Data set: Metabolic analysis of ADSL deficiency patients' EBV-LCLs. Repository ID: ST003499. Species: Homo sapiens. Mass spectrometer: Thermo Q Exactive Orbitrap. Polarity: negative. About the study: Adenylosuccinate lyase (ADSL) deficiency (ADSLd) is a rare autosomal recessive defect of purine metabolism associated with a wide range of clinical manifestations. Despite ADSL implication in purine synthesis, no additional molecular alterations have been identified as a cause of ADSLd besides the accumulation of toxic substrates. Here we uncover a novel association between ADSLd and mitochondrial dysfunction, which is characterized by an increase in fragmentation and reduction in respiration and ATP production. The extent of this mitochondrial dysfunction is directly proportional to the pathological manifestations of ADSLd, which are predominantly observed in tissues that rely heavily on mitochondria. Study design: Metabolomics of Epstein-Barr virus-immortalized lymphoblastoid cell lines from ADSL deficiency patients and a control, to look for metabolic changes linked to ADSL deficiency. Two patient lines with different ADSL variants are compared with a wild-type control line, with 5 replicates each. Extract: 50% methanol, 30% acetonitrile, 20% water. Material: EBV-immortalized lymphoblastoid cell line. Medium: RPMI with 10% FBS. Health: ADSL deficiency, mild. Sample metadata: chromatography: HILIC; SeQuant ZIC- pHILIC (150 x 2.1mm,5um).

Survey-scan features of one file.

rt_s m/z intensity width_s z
426 223.798 1.4e5 25 -
426 225.796 1.0e5 21 -
426 219.208 5.9e4 15 -
426 156.078 5.4e4 14 -
427 125.900 4.5e5 28 -
427 127.897 1.9e5 99 -
427 221.801 1.1e5 23 -
430 139.985 5.0e4 9 -
430 181.029 4.8e4 20 -
431 141.067 2.9e5 40 -
431 94.977 5.8e4 13 -
431 255.088 4.8e4 40 -
432 114.936 1.0e5 13 -
432 153.017 6.7e4 23 -
433 85.030 4.4e5 29 -
433 417.189 1.8e5 20 -
433 242.042 1.6e5 19 -
433 187.109 9.5e4 25 -
433 94.993 4.9e4 26 -
435 113.025 3.9e5 33 -
435 349.162 1.7e5 28 -
435 269.249 5.4e4 93 -
435 419.204 5.0e4 16 -
436 202.049 3.1e5 20 -
436 80.917 2.3e5 38 -
436 212.835 1.9e5 142 -
436 119.035 1.6e5 45 -
436 110.000 1.3e5 69 -
436 163.040 5.0e4 53 -
437 143.035 2.5e5 43 -
437 114.936 1.0e5 5 -
437 223.109 5.3e4 35 -
438 360.131 2.8e5 15 1
438 71.014 2.4e5 25 -
438 308.013 1.2e5 21 -
438 413.978 7.3e4 21 -
438 219.161 5.6e4 28 -
440 125.024 7.0e4 75 -
440 224.093 4.8e4 48 -
441 315.094 9.8e4 25 -
441 92.996 8.4e4 129 -
441 348.006 8.2e4 21 -
441 354.032 5.3e4 10 -
442 219.164 1.2e5 359 -
442 311.114 4.4e4 11 -
442 98.976 4.3e4 19 -
443 76.970 3.4e5 16 -
443 94.978 6.1e4 20 -
445 241.072 5.2e4 30 -
445 102.028 4.4e4 30 -
446 211.002 2.0e5 20 -
446 211.098 6.0e4 115 -
446 209.082 4.7e4 109 -
447 95.980 4.5e5 23 -
447 109.030 6.5e4 95 -
447 203.093 5.7e4 47 -
447 166.040 4.8e4 78 -
448 85.030 4.4e5 20 -
448 219.209 6.2e4 24 -
448 94.990 5.1e4 25 -
448 205.072 4.9e4 20 -
450 246.981 6.0e4 23 -
450 267.160 5.7e4 62 -
451 205.160 9.6e4 140 -
452 101.024 5.9e5 33 -
452 227.079 7.9e4 19 -
452 94.984 6.3e4 63 -
452 224.999 4.6e4 18 -
452 154.051 4.5e4 25 -
453 381.204 7.3e4 120 -
453 346.995 5.4e4 53 -
453 206.103 5.2e4 33 -
455 222.098 4.4e5 24 1
455 130.931 1.3e5 120 -
455 219.088 4.8e4 48 -
455 219.160 4.5e4 20 -
456 76.970 3.5e5 15 -
456 165.005 6.3e4 20 -
456 139.077 4.7e4 104 -
456 87.020 4.5e4 27 -
457 166.013 7.9e4 24 -
457 97.004 6.7e4 20 -
457 155.947 5.6e4 90 -
459 157.037 5.5e5 19 -
459 114.936 1.1e5 53 -
459 277.087 5.9e4 20 -
459 281.140 5.2e4 48 -
459 183.139 5.0e4 34 -
459 284.983 4.9e4 14 -
459 330.172 4.7e4 62 -
460 149.046 1.2e5 45 -
460 219.144 5.2e4 11 -
460 144.030 4.8e4 30 -
460 179.019 4.5e4 13 -
460 163.076 4.5e4 68 -
461 116.929 4.5e5 40 -
461 131.035 2.2e5 100 -
461 298.047 4.7e4 32 -
462 279.233 7.3e4 123 -
462 141.017 4.5e4 26 -
464 76.970 3.3e5 5 -
464 206.950 1.4e5 106 -
465 280.983 5.3e4 100 -
465 444.200 5.2e4 52 -
466 95.980 5.0e5 19 -
466 140.978 1.1e5 123 -
466 343.064 4.6e4 25 -
466 136.040 4.6e4 57 -
467 80.917 2.7e5 46 -
467 195.906 1.2e5 116 -
467 154.037 5.3e4 99 -
467 149.024 4.5e4 47 -
469 78.919 2.6e5 57 -
469 253.093 8.9e4 25 -
469 173.118 4.6e4 63 -
470 125.900 3.7e5 47 -
470 140.035 6.2e4 129 -
471 103.999 5.6e5 136 -
471 76.970 3.5e5 23 -
471 214.833 1.8e5 124 -
471 134.973 7.5e4 121 -
471 219.144 4.9e4 8 -
471 219.161 4.6e4 22 -
473 95.980 4.7e5 10 -
473 219.140 6.6e4 9 -
473 94.978 6.1e4 10 -
473 371.066 6.1e4 30 -
473 94.971 5.2e4 10 -
473 156.955 4.6e4 72 -
474 146.966 1.9e5 97 -
474 219.207 5.7e4 5 -
475 73.030 5.2e5 144 -
475 313.931 1.3e5 98 -
475 163.113 4.8e4 63 -
476 310.902 7.7e4 95 -
476 270.003 5.7e4 16 -
478 116.929 4.6e5 36 -
478 184.968 2.8e5 129 -
478 216.830 8.7e4 81 -
478 130.095 7.8e4 106 -
478 298.047 4.9e4 10 -
478 330.862 4.7e4 25 -
478 375.968 4.6e4 16 -
478 108.046 4.4e4 123 -
479 219.187 1.4e5 427 -
479 204.031 8.2e4 24 -
479 186.021 4.7e4 9 -
480 260.129 7.5e4 217 -
480 117.929 6.2e4 128 -
480 194.940 5.9e4 99 -
481 338.005 7.6e4 20 -
481 248.021 5.4e4 18 -
481 271.119 4.5e4 32 -
483 95.976 1.6e5 15 -
483 219.190 4.9e4 38 -
483 109.041 4.9e4 47 -
483 309.996 4.6e4 11 -
483 193.087 4.5e4 17 -
483 201.113 4.4e4 49 -
484 346.118 1.6e5 14 -
484 203.054 8.8e4 25 -
484 166.035 7.1e4 18 -
484 243.046 5.3e4 22 -
484 210.114 4.8e4 52 -
485 217.049 4.1e5 33 1
485 142.051 1.9e5 8 -
485 351.178 1.1e5 33 -
485 116.935 6.1e4 91 -
485 155.035 6.1e4 129 -
485 172.024 4.4e4 100 -
487 94.993 5.0e4 9 -
487 204.088 4.5e4 14 -
488 213.150 4.5e4 74 -
489 249.171 1.0e5 157 -
490 132.929 5.7e4 16 -
490 411.090 4.5e4 47 -
492 125.900 3.0e5 11 -
492 272.019 4.6e4 84 -
493 85.030 4.2e5 36 -
493 260.998 3.8e5 33 -
493 245.114 1.2e5 20 -
493 267.025 1.2e5 15 -
493 419.205 8.4e4 33 -
494 262.996 3.6e5 34 -
494 76.970 3.2e5 10 -
494 179.056 3.2e5 25 -
494 142.051 1.8e5 20 -
494 112.999 5.1e4 73 -
494 283.119 4.7e4 66 -
494 94.993 4.6e4 5 -
495 80.917 2.9e5 32 -
495 94.984 7.3e4 32 -
497 219.167 1.3e5 143 -
497 99.020 5.9e4 124 -
497 289.008 4.4e4 9 -
498 244.068 3.8e5 33 -
498 290.030 8.5e4 98 -
498 219.161 5.2e4 14 -
499 173.093 4.6e5 19 1
499 125.900 2.9e5 8 -
499 253.145 6.1e4 143 -
500 377.983 9.1e4 49 -
502 122.968 1.8e5 131 -
502 166.957 1.7e5 131 -
502 784.151 9.8e4 20 -
502 114.936 9.6e4 13 -
502 208.098 5.9e4 41 -
502 167.035 5.0e4 106 -
503 142.917 1.5e5 126 -
504 95.980 4.9e5 13 -
504 224.916 4.5e4 35 -
506 78.919 2.5e5 20 -
506 167.054 4.5e4 63 -
507 76.970 3.5e5 18 -
507 173.082 1.3e5 52 -
507 310.878 4.9e4 75 -
508 160.949 4.7e4 19 -
509 142.051 2.1e5 18 -
509 272.884 1.1e5 100 -
509 234.922 7.7e4 47 -
511 125.900 2.7e5 11 -
511 170.082 1.2e5 208 -
511 262.908 6.3e4 30 -
511 299.114 4.5e4 11 -
512 178.072 1.0e5 22 -
512 268.925 9.0e4 67 -
512 204.099 6.5e4 15 -
513 188.939 2.3e5 124 -
513 334.897 2.0e5 95 -
513 114.936 9.5e4 10 -
513 272.922 6.6e4 85 -
513 266.741 5.4e4 56 -
513 192.911 5.0e4 30 -
513 172.000 4.6e4 13 -
514 254.882 1.7e5 96 -
514 222.915 7.1e4 57 -
514 94.977 6.7e4 22 -
514 440.861 4.7e4 33 -
516 173.957 3.7e5 113 1
516 131.046 8.9e4 20 -
516 219.142 5.0e4 5 -
517 125.900 2.9e5 9 -
517 235.954 2.3e5 108 -
517 250.037 1.1e5 129 -
517 268.740 6.0e4 118 -
518 154.051 5.4e4 29 -
518 221.067 5.4e4 34 -
518 191.020 5.3e4 19 -
520 162.960 5.7e5 123 -
520 176.817 2.7e5 99 -
520 222.765 1.7e5 67 -
520 224.763 1.3e5 51 -
520 312.915 1.0e5 90 -
520 114.936 8.0e4 14 -
520 244.906 6.7e4 81 -
520 160.849 4.7e4 19 -
521 400.868 1.3e5 82 -
521 312.012 1.2e5 76 -
521 283.079 5.3e4 53 -
521 219.161 4.4e4 27 -
522 206.047 1.9e5 128 -
522 252.884 1.5e5 101 -
522 156.943 1.1e5 94 -
522 94.977 6.1e4 43 -
522 256.086 5.2e4 15 -
522 332.860 4.4e4 79 -
523 232.925 5.3e5 100 -
523 178.815 3.5e5 106 -
523 302.073 1.5e5 28 -
523 281.003 4.5e4 16 -
523 200.986 4.4e4 40 -
525 220.767 8.2e4 49 -
525 280.029 4.5e4 18 -
526 228.932 5.9e5 121 -
526 294.904 2.5e5 95 -
526 168.050 1.9e5 203 -
526 328.880 5.7e4 15 -
526 123.045 4.8e4 13 -
527 180.813 1.8e5 103 -
527 204.913 6.0e4 54 -
528 95.980 5.3e5 27 -
528 154.947 5.1e5 108 -
528 233.924 8.7e4 109 -
528 160.949 4.9e4 21 -
530 174.955 2.6e5 110 -
530 94.993 8.2e4 34 -
530 319.004 7.0e4 23 -
530 321.002 5.7e4 23 -
530 186.077 5.3e4 113 -
531 80.917 2.8e5 34 -
531 167.058 2.4e5 231 -
531 211.001 1.8e5 18 -
531 215.033 1.5e5 16 -
531 239.077 8.7e4 28 -
531 94.984 6.3e4 27 -
532 166.023 8.4e4 25 -
532 275.054 6.3e4 30 -
532 332.004 5.2e4 119 -
533 140.986 6.3e4 115 -
533 94.971 5.4e4 9 -
535 125.900 3.0e5 14 -
535 203.093 4.6e4 26 -
536 219.190 4.8e4 14 -
537 203.029 1.2e5 11 -
537 202.033 7.2e4 14 -
537 245.997 7.0e4 9 -
537 351.962 5.3e4 9 -
537 233.103 4.4e4 13 -
538 259.091 1.5e5 10 -
538 158.043 1.4e5 14 -
538 124.040 1.1e5 148 -
538 242.052 1.0e5 28 -
538 260.980 9.2e4 23 -
538 258.982 8.3e4 26 -
538 358.136 7.2e4 9 -
538 285.990 5.1e4 10 -
538 168.067 4.4e4 26 -
540 76.970 3.4e5 45 -
540 294.014 5.5e4 14 -
540 339.142 5.0e4 6 -
541 125.900 3.4e5 9 -
541 369.994 1.2e5 9 -
541 94.993 6.5e4 21 -
541 118.055 5.2e4 9 -
542 298.115 3.8e5 14 -
542 290.089 1.7e5 14 -
542 335.937 9.3e4 13 -
542 375.929 8.1e4 10 -
542 293.016 7.6e4 10 -
542 337.907 5.6e4 45 -
542 137.001 5.0e4 54 -
543 265.048 2.9e5 9 -
543 315.058 7.6e4 10 -
543 283.155 5.5e4 143 -
543 252.169 5.0e4 13 -
545 364.093 1.9e5 14 -
545 203.834 1.6e5 24 -
545 416.962 7.9e4 10 -
545 188.545 6.9e4 14 -
545 225.796 4.9e4 8 -
545 241.145 4.7e4 11 -
546 105.936 4.6e5 102 -
546 308.099 2.6e5 16 -
546 269.965 2.3e5 11 -
546 72.009 1.2e5 25 -
546 79.956 8.5e4 8 -
546 383.115 7.6e4 19 -
546 127.015 7.1e4 28 -
546 482.933 5.5e4 9 -
547 79.957 1.9e5 12 -
547 376.969 1.7e5 26 -
547 213.150 5.4e4 15 -
548 523.966 7.1e4 7 -
548 305.075 5.4e4 20 -
548 506.219 5.2e4 25 -
548 330.172 5.1e4 35 -
548 201.041 4.7e4 14 -
548 102.020 4.6e4 42 -
550 298.972 2.2e5 23 1
550 124.020 1.8e5 6 -
550 272.008 1.3e5 23 -
550 199.061 9.2e4 30 -
550 127.006 7.9e4 10 -
551 334.082 2.3e5 16 -
551 378.098 2.3e5 23 -
551 646.049 1.5e5 10 -
551 457.994 1.1e5 23 -
551 146.046 1.1e5 21 -
551 124.018 1.0e5 18 -
551 357.940 9.3e4 19 -
551 313.051 7.5e4 29 -
551 690.013 6.7e4 15 -
551 482.093 5.4e4 10 -
551 370.129 5.1e4 18 -
551 193.050 4.6e4 14 -
552 85.030 4.2e5 93 -
552 123.995 4.0e5 5 -
552 335.096 3.3e5 19 -
552 299.969 2.5e5 23 -
552 521.034 2.1e5 14 -
552 345.098 1.5e5 26 -
552 123.990 1.3e5 18 -
552 176.056 1.0e5 39 -
552 305.045 9.3e4 25 -
552 377.947 8.9e4 14 -
552 376.950 7.4e4 13 -
552 306.087 5.8e4 21 -
552 224.093 5.6e4 19 -
552 121.992 5.4e4 14 -
552 219.144 5.1e4 9 -
552 201.113 4.9e4 50 -
552 174.077 4.7e4 21 -
553 207.990 3.8e5 19 -
553 125.900 3.0e5 15 -
553 114.902 1.1e5 159 -
553 221.150 8.4e4 208 -
553 230.986 6.5e4 31 -
555 129.056 5.4e5 128 -
555 79.958 3.1e5 13 -
555 499.052 1.9e5 10 -
